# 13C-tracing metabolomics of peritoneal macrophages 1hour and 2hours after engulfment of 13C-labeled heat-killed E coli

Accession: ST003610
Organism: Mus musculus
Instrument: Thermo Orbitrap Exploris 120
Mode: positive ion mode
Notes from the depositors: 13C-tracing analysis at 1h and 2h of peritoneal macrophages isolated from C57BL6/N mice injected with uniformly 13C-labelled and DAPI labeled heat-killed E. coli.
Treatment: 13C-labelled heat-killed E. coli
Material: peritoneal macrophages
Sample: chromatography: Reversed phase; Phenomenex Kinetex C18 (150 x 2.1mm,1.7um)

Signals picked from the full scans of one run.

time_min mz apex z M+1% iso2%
2.48 190.135 9.4e4 - - -
2.48 551.395 6.7e4 2 58 -
2.48 363.251 5.5e4 - - -
2.49 496.340 1.2e5 - - -
2.49 410.348 5.1e4 - - -
2.49 110.522 1.4e5 - - -
2.49 529.382 7.6e4 - - -
2.50 327.251 1.5e5 - - -
2.50 322.295 1.1e5 - - -
2.50 337.144 1.0e5 - - -
2.50 305.269 9.1e4 - - -
2.50 359.126 5.7e4 - - -
2.50 366.321 5.0e4 - - -
2.50 463.131 2.7e5 1 29 15
2.50 140.082 2.3e5 - - -
2.50 485.113 1.7e5 1 34 20
2.50 480.157 1.5e5 1 38 -
2.50 445.120 8.8e4 - - -
2.50 371.101 6.7e4 - - -
2.50 646.456 5.5e4 2 65 -
2.50 297.082 4.9e4 - - -
2.51 485.356 1.2e5 2 47 -
2.51 624.443 6.9e4 2 77 -
2.51 283.224 1.2e5 - - -
2.51 602.429 1.0e5 2 52 -
2.52 465.820 5.3e4 - - -
2.52 284.331 6.9e5 1 19 -
2.52 463.343 1.9e5 2 38 -
2.52 107.061 5.0e4 - - -
2.52 361.177 1.6e5 - - -
2.52 189.127 7.0e4 - - -
2.53 580.416 1.2e5 2 63 -
2.53 441.329 8.1e4 2 55 -
2.53 443.807 5.2e4 - - -
2.53 378.321 1.9e5 1 19 -
2.53 558.403 1.3e5 2 69 -
2.54 536.390 1.3e5 2 56 -
2.54 165.113 2.5e5 - - -
2.54 181.145 1.1e5 - - -
2.54 150.103 1.1e5 - - -
2.54 193.145 7.4e4 - - -
2.54 235.166 5.9e4 - - -
2.54 219.135 4.7e4 - - -
2.55 99.056 6.5e5 - - -
2.55 514.377 1.5e5 2 54 -
2.55 439.303 8.3e4 - - -
2.55 776.574 6.2e4 - - -
2.55 538.868 6.0e4 - - -
2.56 162.907 2.4e5 - - -
2.56 732.547 8.9e4 - - -
2.56 251.047 6.7e4 - - -
2.56 516.855 5.3e4 - - -
2.56 385.379 2.3e5 1 28 -
2.56 472.828 6.6e4 - - -
2.56 494.841 5.6e4 2 58 -
2.56 228.232 4.7e4 - - -
2.57 688.521 1.3e5 1 29 -
2.57 470.852 7.1e4 - - -
2.57 400.379 1.1e5 1 27 -
2.58 644.495 2.2e5 1 31 -
2.58 522.356 5.4e4 - - -
2.58 202.135 2.4e5 - - -
2.58 110.522 1.4e5 - - -
2.58 409.293 1.2e5 - - -
2.58 387.311 5.9e4 - - -
2.58 429.261 5.8e4 - - -
2.59 531.408 1.2e6 1 33 5
2.59 600.469 2.9e5 1 44 -
2.59 576.466 9.7e4 1 40 -
2.59 801.553 9.7e4 1 49 -
2.59 353.121 2.7e5 1 13 16
2.59 311.126 1.8e5 - - -
2.59 172.115 1.6e5 - - -
2.59 398.232 9.3e4 - - -
2.60 556.442 3.9e5 1 31 -
2.60 415.043 9.1e4 - - -
2.60 561.398 5.6e4 - - -
2.60 417.040 4.7e4 - - -
2.61 574.317 1.6e5 1 35 -
2.61 376.319 1.2e5 - - -
2.61 336.326 1.1e5 - - -
2.61 407.277 1.0e5 - - -
2.61 661.349 5.8e4 - - -
2.61 512.416 5.6e5 1 29 -
2.61 138.103 1.6e5 - - -
2.61 569.230 1.4e5 1 41 -
2.61 517.371 9.1e4 - - -
2.61 115.050 8.4e4 - - -
2.61 402.321 6.8e4 - - -
2.61 252.876 6.7e4 - - -
2.61 562.317 6.6e4 - - -
2.61 449.371 5.1e4 - - -
2.61 604.364 5.1e4 - - -
2.61 427.246 4.9e4 - - -
2.61 124.087 1.2e6 1 6 -
2.61 599.312 7.1e5 1 41 9
2.61 576.332 6.0e5 1 43 7
2.61 99.056 5.4e5 - - -
2.61 101.071 3.4e5 - - -
2.61 123.079 1.5e5 - - -
